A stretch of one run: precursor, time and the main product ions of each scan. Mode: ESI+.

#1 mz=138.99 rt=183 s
#m/z  Intensität %
114.9708  4.0
115.9702  100.0
121.0286  17.1
121.1015  7.7

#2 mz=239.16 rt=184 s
#m/z  Intensität %
105.0339  13.4
123.0807  11.5
192.9477  51.8
200.9183  32.3
215.9633  19.7
218.9290  19.5
239.1620  100.0

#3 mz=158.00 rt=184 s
#m/z  Intensität %
106.9922  71.3
125.0026  100.0

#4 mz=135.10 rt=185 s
#m/z  Intensität %
105.0700  10.8
107.0494  10.8
107.0858  100.0

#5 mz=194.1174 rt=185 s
#m/z  Intensität %
107.0494  6.2
124.9677  1.8
135.0441  43.4
136.1120  6.4
141.9700  16.7
142.9780  9.5
147.9568  2.3
156.9575  1.8
170.9729  31.8
194.1174  100.0

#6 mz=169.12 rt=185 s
#m/z  Intensität %
107.0858  100.0
109.0651  11.1
109.1015  28.1
116.9660  6.3
117.9665  13.7
123.0801  5.3
123.1168  30.7
133.1011  13.0
140.9822  11.0
151.1113  38.4
169.1221  17.5

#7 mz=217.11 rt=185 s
#m/z  Intensität %
101.0606  7.0
111.0443  57.2
125.8509  5.4
129.0544  8.6
129.0700  9.8
155.0700  100.0
173.0807  87.5
187.8941  5.8
193.9472  89.4
198.0639  5.4
199.0961  11.0
206.9361  6.2

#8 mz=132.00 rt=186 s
#m/z  Intensität %
113.9638  24.0
122.0193  100.0

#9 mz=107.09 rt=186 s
#m/z  Intensität %
103.2474  6.9
105.0702  100.0

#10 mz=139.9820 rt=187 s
#m/z  Intensität %
116.9663  100.0
139.9820  83.4

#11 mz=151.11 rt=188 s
#m/z  Intensität %
100.0245  6.1
105.0702  23.9
107.0858  100.0
109.0653  39.7
109.1015  32.1
110.0092  5.6
117.9663  14.3
123.0443  6.0
123.0807  17.5
123.1168  18.1
128.0191  51.7
133.1013  24.5
140.9822  8.2
151.1116  55.0

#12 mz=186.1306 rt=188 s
#m/z  Intensität %
127.0937  7.1
145.1046  31.9
163.1147  100.0

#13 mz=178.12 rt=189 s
#m/z  Intensität %
119.0494  24.9
136.9310  2.4
154.9417  7.2
154.9691  8.5
172.9522  10.3
178.1224  100.0

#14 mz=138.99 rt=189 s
#m/z  Intensität %
115.9702  100.0
116.9721  4.2
121.0286  16.4
121.1012  9.8

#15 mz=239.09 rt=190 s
#m/z  Intensität %
105.0333  6.1
164.1033  4.4
192.9482  22.4
200.9186  9.1
215.9645  7.5
218.9294  5.0
239.0888  100.0

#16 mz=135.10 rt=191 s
#m/z  Intensität %
105.0706  12.4
107.0496  12.8
107.0858  100.0

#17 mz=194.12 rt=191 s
#m/z  Intensität %
107.0492  4.9
118.9546  1.8
135.0440  42.2
136.1120  8.0
141.9704  20.0
142.9779  7.7
156.9578  2.5
170.9729  30.8
194.1174  100.0

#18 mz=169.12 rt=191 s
#m/z  Intensität %
105.0704  4.3
107.0858  100.0
109.0650  12.8
109.1014  31.0
116.9667  10.6
117.9664  5.9
123.0803  4.5
123.1168  30.7
133.1010  6.8
145.9601  4.4
151.1116  50.9
151.1482  4.8
169.1220  18.0

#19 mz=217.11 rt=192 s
#m/z  Intensität %
111.0440  56.6
116.0076  4.4
127.0753  7.3
129.0549  8.8
129.0694  7.8
155.0700  96.7
173.0808  100.0
193.9474  74.1
206.9355  6.9
212.8131  6.2

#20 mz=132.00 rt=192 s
#m/z  Intensität %
113.9640  24.7
122.0194  100.0

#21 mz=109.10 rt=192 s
#m/z  Intensität %
109.0650  36.3
109.0769  28.6
109.1014  100.0

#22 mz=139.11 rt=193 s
#m/z  Intensität %
115.9702  100.0
116.9663  6.9
121.0286  15.0
121.1014  9.0
139.1116  27.7

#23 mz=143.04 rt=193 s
#m/z  Intensität %
101.0714  4.9
101.9502  7.9
102.0132  11.6
120.0237  100.0
125.0961  7.2

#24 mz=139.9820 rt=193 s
#m/z  Intensität %
116.9663  100.0
139.9820  84.3

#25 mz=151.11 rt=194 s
#m/z  Intensität %
105.0703  20.3
107.0858  100.0
109.0651  37.7
109.1014  33.9
110.0089  7.8
116.9660  6.7
117.9666  8.9
123.0807  13.1
123.1169  7.5
128.0192  40.7
133.1012  24.6
143.9644  7.4
146.0298  5.8
151.1117  60.9

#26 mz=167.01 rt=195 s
#m/z  Intensität %
102.9705  100.0
107.0858  9.3
115.9702  17.4
120.9808  10.3
121.0283  8.9
121.1015  24.5
123.0801  8.9
125.9861  58.9
138.9859  23.9
143.9746  51.5
143.9963  37.0
149.0232  52.7
149.0595  28.8
149.0960  18.4

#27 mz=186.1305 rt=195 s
#m/z  Intensität %
107.0525  5.7
127.0937  11.0
145.1042  20.7
163.1144  100.0

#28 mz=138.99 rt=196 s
#m/z  Intensität %
113.9637  6.2
115.9702  100.0
121.0287  20.5
121.1014  8.1

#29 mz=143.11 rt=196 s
#m/z  Intensität %
101.9501  9.9
102.0134  12.9
120.0236  100.0
125.0960  11.7
143.1066  11.5

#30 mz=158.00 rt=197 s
#m/z  Intensität %
102.0917  4.1
106.9922  72.4
125.0026  100.0
158.0030  4.9

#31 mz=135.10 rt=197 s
#m/z  Intensität %
105.0702  10.6
107.0495  11.9
107.0857  100.0

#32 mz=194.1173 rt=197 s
#m/z  Intensität %
107.0494  5.0
118.9544  1.4
135.0439  34.0
136.1120  4.8
141.9702  14.9
142.9781  11.0
147.9570  1.9
156.9570  1.6
170.9730  32.2
194.1174  100.0

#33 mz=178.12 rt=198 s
#m/z  Intensität %
119.0492  24.2
150.0263  1.8
154.9417  5.7
154.9691  8.7
172.9525  14.3
175.1881  1.8
178.1224  100.0

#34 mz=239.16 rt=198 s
#m/z  Intensität %
160.0425  13.7
163.0752  36.0
192.9478  95.1
200.9181  30.9
202.0489  20.1
215.9636  58.6
239.1612  100.0

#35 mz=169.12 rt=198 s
#m/z  Intensität %
105.0700  4.8
107.0858  100.0
109.0652  7.0
109.1012  25.2
111.0810  4.2
116.9664  4.6
117.9661  4.8
123.0806  13.0
123.1168  29.0
133.1011  11.1
151.1116  49.3
169.1222  17.4

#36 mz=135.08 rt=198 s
#m/z  Intensität %
105.0702  12.2
107.0494  13.8
107.0858  100.0
109.0652  5.0
135.0806  25.8

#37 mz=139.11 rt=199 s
#m/z  Intensität %
115.9701  100.0
116.9661  9.2
121.0286  16.8
121.1015  9.8
139.1116  26.4

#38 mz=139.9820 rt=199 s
#m/z  Intensität %
116.9663  100.0
139.9820  77.2

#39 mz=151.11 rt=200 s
#m/z  Intensität %
100.0246  11.7
105.0702  17.5
107.0858  100.0
109.0650  30.7
109.1011  27.2
110.0092  5.2
116.9665  4.2
117.9662  14.3
123.0802  6.3
123.1169  13.5
128.0194  39.6
133.1011  12.0
140.9823  5.2
151.1116  41.7

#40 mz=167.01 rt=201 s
#m/z  Intensität %
102.9705  100.0
105.0337  5.0
107.0856  6.8
109.0647  5.2
115.9698  6.6
120.9808  19.2
121.1015  15.2
125.9863  49.9
138.9855  8.6
143.9746  32.2
143.9967  39.5
149.0231  45.1
149.0601  5.2
149.1323  15.8

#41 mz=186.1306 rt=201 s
#m/z  Intensität %
107.0526  5.1
145.1040  25.6
163.1147  100.0

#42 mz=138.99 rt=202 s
#m/z  Intensität %
113.9638  5.8
114.9708  4.4
115.9702  100.0
121.0285  20.0
121.1014  10.3

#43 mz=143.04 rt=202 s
#m/z  Intensität %
101.9500  9.6
102.0130  14.2
114.9664  6.4
120.0237  100.0
125.0960  12.2

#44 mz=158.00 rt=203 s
#m/z  Intensität %
102.0916  5.3
106.9922  84.1
125.0026  100.0

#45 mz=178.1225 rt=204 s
#m/z  Intensität %
119.0492  25.5
136.9307  2.6
148.0151  1.3
150.0269  2.3
154.9413  6.0
154.9689  2.8
172.9520  13.4
178.1224  100.0

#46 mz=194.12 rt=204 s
#m/z  Intensität %
107.0495  2.6
135.0440  39.2
136.1121  4.9
141.9701  15.8
142.9779  8.9
147.9569  2.1
152.9625  2.4
156.9572  1.7
170.9733  28.7
194.1174  100.0

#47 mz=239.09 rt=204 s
#m/z  Intensität %
105.0338  62.3
163.0751  54.7
192.9483  20.2
200.9192  6.9
215.9635  7.5
218.9294  5.8
239.0886  100.0

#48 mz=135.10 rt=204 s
#m/z  Intensität %
105.0702  13.1
107.0494  10.4
107.0858  100.0
109.0648  4.4

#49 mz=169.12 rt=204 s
#m/z  Intensität %
107.0859  100.0
109.0653  5.7
109.1016  22.2
116.9666  6.0
117.9662  11.6
123.0806  4.5
123.1169  34.5
133.1012  11.9
140.9826  5.9
151.1119  46.8
169.1216  22.1

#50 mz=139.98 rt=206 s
#m/z  Intensität %
116.9663  100.0
139.9820  81.3

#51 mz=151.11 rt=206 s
#m/z  Intensität %
100.0248  6.3
105.0701  20.2
107.0858  100.0
109.0651  34.4
109.1015  26.0
110.0088  6.5
117.9660  11.4
123.0442  13.4
123.0806  7.1
123.1169  11.9
128.0193  57.8
133.1012  18.3
140.9821  5.7
151.1117  46.6

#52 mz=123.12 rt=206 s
#m/z  Intensität %
100.0186  4.6
100.0245  34.1
105.0337  8.3
116.9664  21.4
117.9662  55.0
123.1168  100.0

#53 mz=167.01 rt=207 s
#m/z  Intensität %
102.9705  100.0
107.0857  20.5
115.9702  12.1
118.9632  4.7
120.9811  13.4
121.1013  6.7
125.9863  56.8
138.9856  5.2
139.0749  5.3
143.9753  28.1
143.9965  39.1
149.0234  40.8
149.0593  4.2
149.0957  5.7

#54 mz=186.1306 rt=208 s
#m/z  Intensität %
107.0524  4.9
145.1041  26.1
163.1147  100.0

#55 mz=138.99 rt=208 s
#m/z  Intensität %
115.9702  100.0
121.0285  19.5
121.1013  12.1

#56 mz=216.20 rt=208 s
#m/z  Intensität %
107.0858  14.5
111.0808  10.9
121.1013  14.0
125.0961  11.3
135.1168  6.9
149.0009  5.3
163.1478  100.0
181.1580  25.9
192.9479  62.0
198.1845  13.2

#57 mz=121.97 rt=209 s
#m/z  Intensität %
116.9663  100.0

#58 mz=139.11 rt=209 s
#m/z  Intensität %
113.9638  6.6
115.9701  100.0
116.9657  11.2
121.0284  22.9
121.1009  12.4
139.1117  28.2

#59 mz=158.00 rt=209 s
#m/z  Intensität %
102.0921  4.8
106.9921  74.8
125.0025  100.0

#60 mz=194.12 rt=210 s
#m/z  Intensität %
107.0494  1.9
116.9662  1.4
135.0440  35.6
136.1120  4.5
141.9703  14.7
142.9780  8.7
170.9730  24.4
194.1174  100.0

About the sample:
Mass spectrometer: qExactive
Run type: blank
Method: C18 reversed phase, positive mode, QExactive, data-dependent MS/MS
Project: Fermentation Festival Samples GNPS
Keywords: Fermentation
